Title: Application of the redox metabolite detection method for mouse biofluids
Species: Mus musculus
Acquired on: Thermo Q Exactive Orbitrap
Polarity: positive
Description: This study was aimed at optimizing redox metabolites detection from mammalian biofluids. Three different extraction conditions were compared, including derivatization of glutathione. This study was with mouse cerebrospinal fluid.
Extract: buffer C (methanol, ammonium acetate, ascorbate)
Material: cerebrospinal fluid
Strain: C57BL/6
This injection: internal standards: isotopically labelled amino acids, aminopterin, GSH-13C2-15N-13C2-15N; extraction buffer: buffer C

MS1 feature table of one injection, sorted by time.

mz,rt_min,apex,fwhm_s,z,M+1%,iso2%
176.092,8.76,2.5e4,17,-,-,-
116.107,8.76,2.5e4,27,-,-,-
122.096,8.76,2.4e4,32,-,-,-
116.071,8.76,2.3e4,56,-,-,-
120.089,8.76,2.3e4,39,-,-,-
425.027,8.76,2.2e4,11,-,-,-
156.102,8.76,2.1e4,17,-,-,-
494.079,8.76,2.0e4,9,-,-,-
309.022,8.76,2.0e4,9,-,-,-
386.145,8.79,5.4e4,20,-,-,-
308.027,8.79,3.7e4,17,-,-,-
435.300,8.79,3.4e4,38,-,-,-
253.179,8.79,3.4e4,38,-,-,-
210.196,8.79,3.2e4,19,-,-,-
215.164,8.79,3.0e4,30,-,-,-
422.337,8.79,2.9e4,45,-,-,-
251.070,8.79,2.6e4,26,-,-,-
358.980,8.79,2.5e4,35,-,-,-
117.082,8.79,2.4e4,10,-,-,-
203.143,8.79,2.3e4,60,-,-,-
142.086,8.79,2.2e4,20,-,-,-
91.054,8.79,2.0e4,45,-,-,-
355.283,8.79,1.9e4,11,-,-,-
165.081,8.81,5.6e4,12,-,-,-
435.012,8.81,5.0e4,6,-,-,-
167.092,8.81,4.6e4,15,-,-,-
184.181,8.81,2.9e4,50,-,-,-
79.021,8.81,2.8e4,47,-,-,-
200.201,8.81,2.2e4,9,-,-,-
107.065,8.84,8.2e4,18,-,-,-
157.074,8.84,6.8e4,18,-,-,-
117.076,8.84,4.2e4,15,-,-,-
180.110,8.84,2.7e4,45,-,-,-
188.129,8.84,2.5e4,32,-,-,-
183.138,8.84,2.4e4,84,-,-,-
418.009,8.86,7.9e4,6,-,-,-
235.969,8.86,7.3e4,7,-,-,-
236.977,8.86,6.3e4,6,-,-,-
412.999,8.86,5.4e4,7,-,-,-
202.068,8.86,3.5e4,29,-,-,-
74.099,8.86,3.4e4,18,-,-,-
230.139,8.86,2.7e4,9,-,-,-
180.159,8.86,2.6e4,14,-,-,-
175.112,8.86,2.5e4,9,-,-,-
213.185,8.86,2.4e4,15,-,-,-
301.998,8.89,6.7e4,9,-,-,-
397.021,8.89,5.8e4,9,-,-,-
335.094,8.89,5.6e4,18,-,-,-
383.117,8.89,5.4e4,19,-,-,-
555.103,8.89,4.6e4,9,-,-,-
281.012,8.89,3.6e4,10,-,-,-
252.123,8.89,2.8e4,50,-,-,-
263.002,8.91,7.0e4,12,-,-,-
86.060,8.91,6.5e4,52,-,-,-
274.053,8.91,6.4e4,16,-,-,-
581.052,8.91,5.8e4,9,-,-,-
465.047,8.91,5.2e4,10,-,-,-
380.972,8.91,4.0e4,9,-,-,-
259.128,8.91,3.5e4,7,-,-,-
87.044,8.91,2.1e4,29,-,-,-
255.145,8.94,8.3e4,21,-,-,-
405.020,8.94,4.7e4,12,-,-,-
474.004,8.94,4.2e4,13,-,-,-
278.086,8.94,3.1e4,16,-,-,-
317.149,8.94,3.1e4,30,-,-,-
178.071,8.94,2.5e4,15,-,-,-
250.092,8.94,1.9e4,13,-,-,-
399.032,8.96,7.1e4,15,-,-,-
144.065,8.96,6.2e4,40,-,-,-
417.042,8.96,5.7e4,33,-,-,-
347.077,8.96,4.7e4,9,-,-,-
115.075,8.96,3.5e4,22,-,-,-
572.045,8.96,3.4e4,7,-,-,-
332.998,8.96,3.3e4,96,-,-,-
284.079,8.96,3.3e4,18,-,-,-
208.081,8.96,2.8e4,12,-,-,-
570.456,8.96,2.1e4,12,-,-,-
389.011,8.99,6.9e4,19,-,-,-
132.084,8.99,6.7e4,12,-,-,-
460.019,8.99,6.2e4,24,-,-,-
747.119,8.99,5.7e4,10,-,-,-
333.086,8.99,5.2e4,22,-,-,-
386.047,8.99,4.1e4,9,-,-,-
247.128,8.99,3.6e4,9,-,-,-
134.081,9.01,6.5e4,19,-,-,-
132.070,9.01,5.7e4,18,-,-,-
230.095,9.01,4.7e4,15,-,-,-
291.068,9.01,3.8e4,10,-,-,-
241.043,9.01,3.6e4,10,-,-,-
759.219,9.01,2.8e4,25,-,-,-
411.032,9.04,6.8e4,15,-,-,-
293.097,9.04,5.6e4,19,-,-,-
566.060,9.04,5.2e4,18,-,-,-
192.086,9.04,5.0e4,18,-,-,-
645.032,9.04,4.6e4,7,-,-,-
282.081,9.04,4.4e4,13,-,-,-
324.092,9.04,4.4e4,12,-,-,-
264.071,9.04,3.6e4,13,-,-,-
222.097,9.04,3.5e4,34,-,-,-
268.084,9.04,2.6e4,7,-,-,-
276.039,9.06,5.1e4,10,-,-,-
413.037,9.06,4.9e4,10,-,-,-
277.997,9.06,4.5e4,18,-,-,-
189.050,9.06,4.0e4,28,-,-,-
233.113,9.06,3.4e4,10,-,-,-
185.117,9.06,2.9e4,59,-,-,-
507.035,9.09,8.4e4,13,1,42,-
380.030,9.09,8.3e4,15,-,-,-
215.066,9.09,7.1e4,16,-,-,-
128.034,9.09,6.3e4,31,-,-,-
559.072,9.09,5.6e4,9,-,-,-
201.050,9.09,5.4e4,18,-,-,-
430.064,9.09,5.0e4,15,-,-,-
439.034,9.09,4.9e4,15,-,-,-
380.088,9.09,4.8e4,24,-,-,-
197.055,9.09,4.4e4,13,-,-,-
219.047,9.09,4.3e4,18,-,-,-
119.045,9.09,3.6e4,13,-,-,-
391.047,9.09,3.5e4,9,-,-,-
232.997,9.09,3.0e4,37,-,-,-
103.955,9.09,2.5e4,9,-,-,-
115.039,9.11,6.4e4,15,-,-,-
128.018,9.11,6.3e4,13,-,-,-
272.042,9.11,6.0e4,19,-,-,-
97.028,9.11,5.9e4,18,-,-,-
500.054,9.11,5.5e4,18,-,-,-
395.027,9.11,5.1e4,13,-,-,-
750.059,9.11,4.6e4,22,-,-,-
456.060,9.11,4.2e4,30,-,-,-
442.537,9.11,4.1e4,12,-,-,-
218.066,9.11,4.0e4,13,-,-,-
111.055,9.11,4.0e4,33,-,-,-
304.113,9.14,6.8e4,10,-,-,-
288.021,9.14,6.2e4,15,-,-,-
219.061,9.14,5.5e4,16,-,-,-
376.067,9.14,2.5e4,9,-,-,-
367.149,9.16,7.1e4,16,-,-,-
467.548,9.16,7.0e4,15,-,-,-
593.041,9.16,6.7e4,13,-,-,-
278.995,9.16,6.3e4,21,-,-,-
206.066,9.16,6.3e4,24,-,-,-
415.042,9.16,5.3e4,69,-,-,-
415.061,9.16,5.1e4,30,-,-,-
560.557,9.16,4.9e4,12,-,-,-
554.114,9.16,4.6e4,13,-,-,-
392.548,9.16,4.5e4,15,-,-,-
326.095,9.16,3.9e4,12,-,-,-
279.002,9.16,3.7e4,13,-,-,-
116.071,9.16,2.6e4,9,-,-,-
486.071,9.18,8.2e4,19,-,-,-
379.532,9.18,7.4e4,12,-,-,-
350.529,9.18,6.9e4,15,-,-,-
340.000,9.18,6.3e4,13,-,-,-
147.063,9.18,5.9e4,19,-,-,-
421.321,9.18,5.8e4,18,-,-,-
98.984,9.18,5.6e4,130,-,-,-
393.023,9.18,4.9e4,12,-,-,-
759.053,9.18,3.9e4,18,-,-,-
102.091,9.18,3.9e4,37,-,-,-
111.117,9.18,3.7e4,76,-,-,-
735.088,9.18,3.3e4,15,-,-,-
268.103,9.21,7.4e4,45,-,-,-
147.059,9.21,7.3e4,13,-,-,-
147.091,9.21,6.5e4,12,-,-,-
314.011,9.21,6.1e4,25,-,-,-
130.035,9.21,6.0e4,13,-,-,-
751.063,9.21,5.9e4,25,-,-,-
508.054,9.21,5.6e4,16,-,-,-
758.219,9.21,5.6e4,24,-,-,-
464.052,9.21,5.2e4,16,-,-,-
499.047,9.21,5.1e4,15,-,-,-
130.033,9.21,5.1e4,16,-,-,-
130.062,9.21,4.7e4,13,-,-,-
414.528,9.21,4.4e4,9,-,-,-
738.134,9.21,4.4e4,12,-,-,-
160.120,9.21,4.1e4,203,-,-,-
432.044,9.21,4.0e4,34,-,-,-
237.018,9.21,3.8e4,15,-,-,-
324.022,9.21,3.6e4,13,-,-,-
283.059,9.21,3.6e4,15,-,-,-
226.097,9.21,3.3e4,60,-,-,-
180.110,9.21,2.8e4,15,-,-,-
464.144,9.21,2.7e4,9,-,-,-
516.032,9.23,6.2e4,21,-,-,-
251.046,9.23,3.8e4,45,-,-,-
424.052,9.23,2.5e4,13,-,-,-
457.157,9.26,5.5e4,16,-,-,-
240.035,9.26,5.0e4,31,-,-,-
85.052,9.26,4.2e4,10,-,-,-
122.060,9.26,4.0e4,15,-,-,-
192.069,9.26,3.3e4,37,-,-,-
382.525,9.26,2.6e4,10,-,-,-
229.235,9.28,5.0e4,39,-,-,-
185.153,9.28,3.0e4,18,-,-,-
580.044,9.31,8.1e4,15,-,-,-
147.096,9.31,5.9e4,13,-,-,-
147.055,9.31,5.2e4,16,-,-,-
138.055,9.31,4.1e4,27,-,-,-
118.086,9.31,3.4e4,54,-,-,-
118.050,9.31,3.3e4,33,-,-,-
137.025,9.31,3.1e4,22,-,-,-
127.112,9.31,2.7e4,57,-,-,-
406.114,9.33,8.1e4,30,-,-,-
112.039,9.33,7.5e4,22,-,-,-
185.032,9.33,7.1e4,12,-,-,-
245.076,9.33,6.6e4,13,-,-,-
404.012,9.33,5.8e4,16,-,-,-
82.014,9.33,5.0e4,56,-,-,-
281.012,9.33,5.0e4,15,-,-,-
190.118,9.33,4.1e4,16,-,-,-
127.075,9.33,4.0e4,29,-,-,-
175.112,9.33,3.8e4,13,-,-,-
330.030,9.33,3.3e4,10,-,-,-
152.032,9.36,8.2e4,13,-,-,-
297.039,9.36,6.7e4,42,-,-,-
474.004,9.36,4.9e4,9,-,-,-
235.969,9.36,4.7e4,19,-,-,-
204.087,9.36,3.7e4,99,-,-,-
445.119,9.36,3.7e4,125,-,-,-
124.039,9.36,3.5e4,85,-,-,-
251.070,9.36,3.2e4,71,-,-,-
415.211,9.36,3.0e4,52,-,-,-
262.006,9.36,2.9e4,7,-,-,-
214.180,9.36,2.9e4,57,-,-,-
312.167,9.36,2.7e4,46,-,-,-
122.096,9.36,2.7e4,44,-,-,-
289.079,9.38,8.3e4,13,-,-,-
301.998,9.38,6.2e4,13,-,-,-
189.123,9.38,6.1e4,19,-,-,-
261.144,9.38,3.8e4,9,-,-,-
174.992,9.38,3.6e4,23,-,-,-
168.138,9.38,3.1e4,18,-,-,-
169.986,9.38,3.0e4,10,-,-,-
79.021,9.38,3.0e4,21,-,-,-
185.117,9.38,3.0e4,41,-,-,-
448.349,9.38,2.4e4,39,-,-,-
603.034,9.38,2.3e4,7,-,-,-
418.008,9.41,5.8e4,13,-,-,-
532.384,9.41,4.4e4,81,-,-,-
611.012,9.41,4.0e4,10,-,-,-
361.365,9.41,3.9e4,7,-,-,-
482.404,9.41,3.6e4,15,-,-,-
350.326,9.41,3.2e4,39,-,-,-
234.047,9.41,3.0e4,18,-,-,-
173.165,9.41,2.9e4,57,-,-,-
405.299,9.41,2.7e4,41,-,-,-
132.102,9.41,2.5e4,19,-,-,-
90.091,9.41,2.4e4,42,-,-,-
99.055,9.41,2.3e4,10,-,-,-
376.016,9.41,2.2e4,7,-,-,-
476.198,9.41,1.8e4,14,-,-,-
380.971,9.43,5.4e4,13,-,-,-
256.092,9.43,5.4e4,15,-,-,-
155.042,9.43,4.7e4,12,-,-,-
346.007,9.43,4.6e4,15,-,-,-
156.138,9.43,3.1e4,41,-,-,-
390.051,9.43,2.7e4,9,-,-,-
336.016,9.43,2.2e4,17,-,-,-
100.039,9.43,2.1e4,30,-,-,-
550.217,9.43,1.7e4,39,-,-,-
583.044,9.46,2.9e4,9,-,-,-
100.024,9.46,2.9e4,33,-,-,-
157.122,9.46,2.6e4,46,-,-,-
170.117,9.46,2.2e4,11,-,-,-
482.998,9.46,2.1e4,9,-,-,-
139.018,9.48,6.6e4,15,-,-,-
308.090,9.48,4.1e4,15,-,-,-
448.290,9.48,3.5e4,52,-,-,-
434.003,9.48,2.7e4,18,-,-,-
126.055,9.48,2.6e4,54,-,-,-
150.128,9.48,2.4e4,36,-,-,-
219.097,9.48,2.3e4,11,-,-,-
294.081,9.48,2.1e4,12,-,-,-
398.982,9.51,5.2e4,11,-,-,-
605.026,9.51,3.7e4,9,-,-,-
633.025,9.51,3.0e4,15,-,-,-
148.025,9.51,2.9e4,50,-,-,-
413.017,9.51,2.7e4,17,-,-,-
627.007,9.51,2.3e4,8,-,-,-
124.041,9.51,2.1e4,15,-,-,-
686.200,9.51,2.1e4,14,-,-,-
244.190,9.51,1.8e4,26,-,-,-
248.016,9.53,7.6e4,21,-,-,-
230.006,9.53,7.3e4,21,-,-,-
213.048,9.53,6.1e4,16,-,-,-
231.058,9.53,3.2e4,26,-,-,-
233.174,9.53,3.1e4,46,-,-,-
236.113,9.53,2.9e4,40,-,-,-
280.027,9.53,2.7e4,17,-,-,-
277.994,9.56,3.0e4,17,-,-,-
280.162,9.56,2.9e4,54,-,-,-
126.091,9.56,2.2e4,11,-,-,-
196.133,9.56,1.8e4,8,-,-,-
220.198,9.56,1.8e4,17,-,-,-
187.133,9.56,1.7e4,9,-,-,-
144.065,9.58,6.7e4,29,-,-,-
428.995,9.58,3.8e4,26,-,-,-
254.024,9.58,2.5e4,12,-,-,-
493.349,9.58,2.4e4,15,-,-,-
242.985,9.61,6.0e4,18,-,-,-
203.223,9.63,2.5e4,20,-,-,-
249.095,9.66,6.0e4,14,-,-,-
309.129,9.66,5.3e4,8,-,-,-
198.038,9.66,4.8e4,14,-,-,-
150.014,9.66,4.0e4,14,-,-,-
123.117,9.66,4.0e4,85,-,-,-
521.380,9.66,3.2e4,30,-,-,-
526.430,9.66,3.1e4,33,-,-,-
340.393,9.66,3.0e4,46,-,-,-
176.055,9.66,2.5e4,23,-,-,-
131.118,9.66,2.3e4,33,-,-,-
493.407,9.66,1.8e4,9,-,-,-
288.105,9.66,1.7e4,6,-,-,-
160.181,9.66,1.4e4,12,-,-,-
263.073,9.68,6.5e4,24,-,-,-
250.050,9.68,5.4e4,27,-,-,-
170.129,9.68,4.6e4,38,-,-,-
435.300,9.68,3.4e4,24,-,-,-
159.149,9.68,3.4e4,48,-,-,-
261.120,9.68,3.1e4,27,-,-,-
88.039,9.68,2.8e4,12,-,-,-
249.108,9.68,2.7e4,21,-,-,-
89.055,9.68,2.7e4,14,-,-,-
240.142,9.68,2.5e4,50,-,-,-
178.071,9.68,2.4e4,38,-,-,-
760.218,9.68,2.3e4,34,-,-,-
238.001,9.68,2.3e4,26,-,-,-
390.064,9.68,2.1e4,15,-,-,-
404.235,9.68,2.0e4,20,-,-,-
468.389,9.68,1.9e4,31,-,-,-
183.149,9.71,3.6e4,80,-,-,-
557.245,9.71,3.2e4,18,-,-,-
327.252,9.71,2.4e4,33,-,-,-
188.129,9.71,2.3e4,30,-,-,-
252.123,9.71,2.2e4,30,-,-,-
380.336,9.71,2.2e4,18,-,-,-
200.201,9.71,2.0e4,20,-,-,-
220.019,9.71,1.9e4,8,-,-,-
708.487,9.71,1.7e4,23,-,-,-
350.071,9.73,4.6e4,20,-,-,-
167.107,9.73,3.9e4,142,-,-,-
181.008,9.73,3.7e4,27,-,-,-
252.992,9.73,3.4e4,20,-,-,-
107.065,9.73,2.8e4,9,-,-,-
145.170,9.73,2.2e4,23,-,-,-
539.163,9.73,2.1e4,32,-,-,-
230.139,9.73,1.9e4,30,-,-,-
240.096,9.73,1.9e4,18,-,-,-
164.136,9.73,1.8e4,15,-,-,-
87.044,9.73,1.8e4,15,-,-,-
355.284,9.73,1.7e4,15,-,-,-
307.051,9.76,5.8e4,14,-,-,-
153.071,9.76,4.2e4,17,-,-,-
252.972,9.76,3.7e4,30,-,-,-
125.038,9.76,3.2e4,33,-,-,-
320.037,9.76,3.2e4,15,-,-,-
211.169,9.76,2.8e4,45,-,-,-
264.071,9.76,2.8e4,36,-,-,-
118.068,9.76,2.7e4,44,-,-,-
203.183,9.76,2.5e4,52,-,-,-
190.050,9.76,2.4e4,30,-,-,-
136.076,9.76,2.1e4,12,-,-,-
170.117,9.76,1.8e4,15,-,-,-
318.079,9.76,1.7e4,18,-,-,-
400.305,9.76,1.6e4,21,-,-,-
196.980,9.78,5.6e4,15,-,-,-
416.373,9.78,3.9e4,86,-,-,-
115.123,9.78,3.7e4,34,-,-,-
620.435,9.78,3.6e4,76,-,-,-
301.043,9.78,3.0e4,12,-,-,-
200.164,9.78,2.8e4,56,-,-,-
189.148,9.78,2.6e4,35,-,-,-
460.269,9.78,2.5e4,25,-,-,-
488.300,9.78,2.5e4,29,-,-,-
600.519,9.78,2.4e4,32,-,-,-
520.435,9.78,2.3e4,15,-,-,-
75.093,9.78,2.1e4,23,-,-,-
535.264,9.78,2.1e4,26,-,-,-
125.107,9.78,2.0e4,20,-,-,-
518.431,9.78,2.0e4,17,-,-,-
570.456,9.78,2.0e4,17,-,-,-
140.118,9.78,1.9e4,26,-,-,-
212.164,9.78,1.8e4,14,-,-,-
222.098,9.78,1.8e4,15,-,-,-
278.268,9.78,1.7e4,22,-,-,-
317.149,9.78,1.7e4,21,-,-,-
533.387,9.78,1.4e4,18,-,-,-
184.181,9.81,7.7e4,67,-,-,-
157.133,9.81,5.7e4,125,-,-,-
492.404,9.81,4.8e4,65,-,-,-
258.980,9.81,4.1e4,17,-,-,-
237.196,9.81,3.6e4,57,-,-,-
150.112,9.81,3.4e4,44,-,-,-
214.059,9.81,3.3e4,11,-,-,-
437.345,9.81,3.2e4,28,-,-,-
424.362,9.81,3.2e4,30,-,-,-
155.118,9.81,2.9e4,52,-,-,-
169.133,9.81,2.7e4,38,-,-,-
121.040,9.81,2.5e4,35,-,-,-
278.012,9.81,2.4e4,14,-,-,-
